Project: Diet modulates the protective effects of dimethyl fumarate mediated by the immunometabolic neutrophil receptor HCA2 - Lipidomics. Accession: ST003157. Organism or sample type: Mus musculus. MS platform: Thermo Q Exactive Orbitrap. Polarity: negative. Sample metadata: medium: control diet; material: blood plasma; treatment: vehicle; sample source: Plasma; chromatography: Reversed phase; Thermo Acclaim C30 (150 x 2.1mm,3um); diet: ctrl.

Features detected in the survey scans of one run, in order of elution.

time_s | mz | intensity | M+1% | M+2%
1003 | 944.5974 | 7.9e4 | - | -
1003 | 882.7062 | 7.9e4 | - | -
1003 | 1261.5956 | 7.6e4 | - | -
1003 | 1597.5222 | 5.3e4 | - | -
1003 | 1013.5880 | 4.3e4 | - | -
1005 | 1335.6023 | 6.3e5 | 67 | 26
1005 | 1674.3823 | 6.2e5 | 92 | 60
1005 | 1742.3690 | 5.3e5 | 117 | 59
1005 | 873.7107 | 4.7e5 | 50 | -
1005 | 1403.5907 | 4.7e5 | 57 | 27
1005 | 1810.3562 | 4.3e5 | 110 | 65
1005 | 1878.3429 | 3.9e5 | 115 | 64
1005 | 1471.5787 | 3.5e5 | 57 | 21
1005 | 1946.3273 | 3.4e5 | 110 | 48
1005 | 941.6975 | 3.3e5 | 57 | -
1005 | 1005.6224 | 3.3e5 | 53 | -
1005 | 917.6501 | 3.2e5 | 64 | 47
1005 | 2014.3153 | 3.1e5 | 113 | 63
1005 | 1145.6581 | 2.9e5 | 59 | -
1005 | 985.6390 | 2.8e5 | 55 | 42
1005 | 1053.6259 | 2.8e5 | 51 | 51
1005 | 1077.6723 | 2.7e5 | 63 | -
1005 | 1213.6458 | 2.6e5 | 63 | -
1005 | 1009.6828 | 2.6e5 | 69 | 23
1005 | 2082.2988 | 2.5e5 | 107 | 62
1005 | 1189.6004 | 2.4e5 | 49 | 48
1005 | 1121.6121 | 2.3e5 | 50 | 56
1005 | 1539.5656 | 2.3e5 | 52 | 29
1005 | 1281.6321 | 2.2e5 | 59 | 25
1005 | 876.6809 | 2.2e5 | 69 | -
1005 | 1349.6204 | 2.0e5 | 67 | -
1005 | 850.6669 | 1.9e5 | - | -
1005 | 851.6642 | 1.9e5 | 35 | -
1005 | 903.7200 | 1.8e5 | 80 | -
1005 | 1141.5977 | 1.8e5 | - | -
1005 | 1073.6085 | 1.8e5 | 71 | 45
1005 | 2150.2883 | 1.7e5 | 119 | 81
1005 | 1257.5862 | 1.7e5 | 59 | 58
1005 | 1080.6422 | 1.7e5 | 65 | -
1005 | 1012.6560 | 1.7e5 | 53 | -
